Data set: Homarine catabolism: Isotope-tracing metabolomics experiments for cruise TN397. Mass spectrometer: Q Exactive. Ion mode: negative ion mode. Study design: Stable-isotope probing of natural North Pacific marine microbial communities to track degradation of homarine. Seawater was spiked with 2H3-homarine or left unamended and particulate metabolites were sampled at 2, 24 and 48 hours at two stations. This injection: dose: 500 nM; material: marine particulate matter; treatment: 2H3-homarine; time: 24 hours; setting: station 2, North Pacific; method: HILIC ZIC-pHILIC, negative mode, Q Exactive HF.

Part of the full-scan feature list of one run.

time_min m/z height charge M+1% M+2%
3.13 117.019 9.6e4 - - -
3.13 137.071 7.5e4 - - -
3.14 178.026 1.2e5 - - -
3.14 68.024 7.6e4 - - -
3.14 83.043 7.3e4 - - -
3.16 61.027 1.1e5 - - -
3.16 229.084 4.9e4 - - -
3.17 61.969 5.7e4 - - -
3.19 110.975 2.1e5 - - -
3.19 154.061 7.6e4 - - -
3.19 230.105 7.2e4 - - -
3.19 158.054 6.4e4 - - -
3.19 105.982 6.3e4 - - -
3.19 117.055 5.3e4 - - -
3.19 182.046 4.6e4 - - -
3.20 75.008 5.7e5 - - -
3.20 205.159 1.6e5 - - -
3.20 121.059 8.7e4 - - -
3.20 187.108 8.2e4 - - -
3.20 258.146 6.6e4 - - -
3.20 150.030 6.5e4 - - -
3.20 119.048 5.7e4 - - -
3.20 97.003 5.7e4 - - -
3.20 165.041 5.0e4 - - -
3.20 226.976 4.4e4 - - -
3.22 122.071 1.1e5 - - -
3.22 160.972 6.2e4 - - -
3.22 110.071 5.9e4 - - -
3.22 242.105 5.0e4 - - -
3.23 210.078 1.2e5 - - -
3.23 228.089 8.0e4 - - -
3.23 147.055 6.6e4 - - -
3.23 207.088 6.0e4 - - -
3.23 132.019 4.3e4 - - -
3.25 122.035 5.3e5 - - -
3.25 116.024 2.9e5 - - -
3.25 173.083 2.5e5 - - -
3.25 148.062 1.5e5 - - -
3.25 196.062 8.5e4 - - -
3.25 115.006 6.5e4 - - -
3.25 96.019 5.0e4 - - -
3.25 159.030 5.0e4 - - -
3.25 124.079 4.3e4 - - -
3.26 108.039 1.7e5 - - -
3.26 176.082 9.0e4 - - -
3.26 143.035 8.6e4 - - -
3.26 146.054 8.0e4 - - -
3.26 193.073 7.6e4 - - -
3.26 101.034 7.1e4 - - -
3.26 61.004 6.0e4 - - -
3.26 200.057 5.7e4 - - -
3.26 176.093 4.8e4 - - -
3.26 189.089 4.5e4 - - -
3.30 82.953 4.4e5 - - -
3.30 239.113 4.5e4 - - -
3.31 217.119 9.2e4 - - -
3.31 155.001 7.0e4 - - -
3.31 228.070 4.6e4 - - -
3.33 84.950 1.8e5 - - -
3.33 80.011 5.1e4 - - -
3.34 110.957 6.4e4 - - -
3.34 115.003 5.2e4 - - -
3.36 61.027 9.7e4 - - -
3.37 87.044 5.0e5 - - -
3.37 139.006 7.2e4 - - -
3.39 103.039 2.9e5 - - -
3.39 218.104 6.1e4 - - -
3.39 112.014 5.9e4 - - -
3.42 108.019 4.0e5 - - -
3.42 69.008 3.8e5 - - -
3.42 84.019 3.0e5 - - -
3.42 104.024 2.5e5 - - -
3.42 84.027 1.8e5 - - -
3.42 94.003 1.5e5 - - -
3.42 80.024 1.3e5 - - -
3.42 117.019 1.1e5 - - -
3.42 146.046 1.1e5 - - -
3.42 199.073 1.1e5 - - -
3.42 119.035 1.1e5 - - -
3.42 213.089 1.0e5 - - -
3.42 147.030 9.9e4 - - -
3.42 191.057 9.0e4 - - -
3.42 203.093 8.8e4 - - -
3.42 178.073 7.8e4 - - -
3.42 149.082 7.6e4 - - -
3.42 239.140 7.0e4 - - -
3.42 126.030 7.0e4 - - -
3.42 93.020 6.6e4 - - -
3.42 136.947 6.0e4 - - -
3.42 119.048 5.7e4 - - -
3.42 139.062 5.6e4 - - -
3.42 116.034 5.2e4 - - -
3.42 124.059 4.7e4 - - -
3.42 105.982 4.7e4 - - -
3.43 61.001 4.2e5 - - -
3.43 123.019 5.9e4 - - -
3.45 168.059 5.5e4 - - -
3.45 154.061 4.6e4 - - -
3.46 61.001 5.2e5 - - -
3.46 134.046 6.6e4 - - -
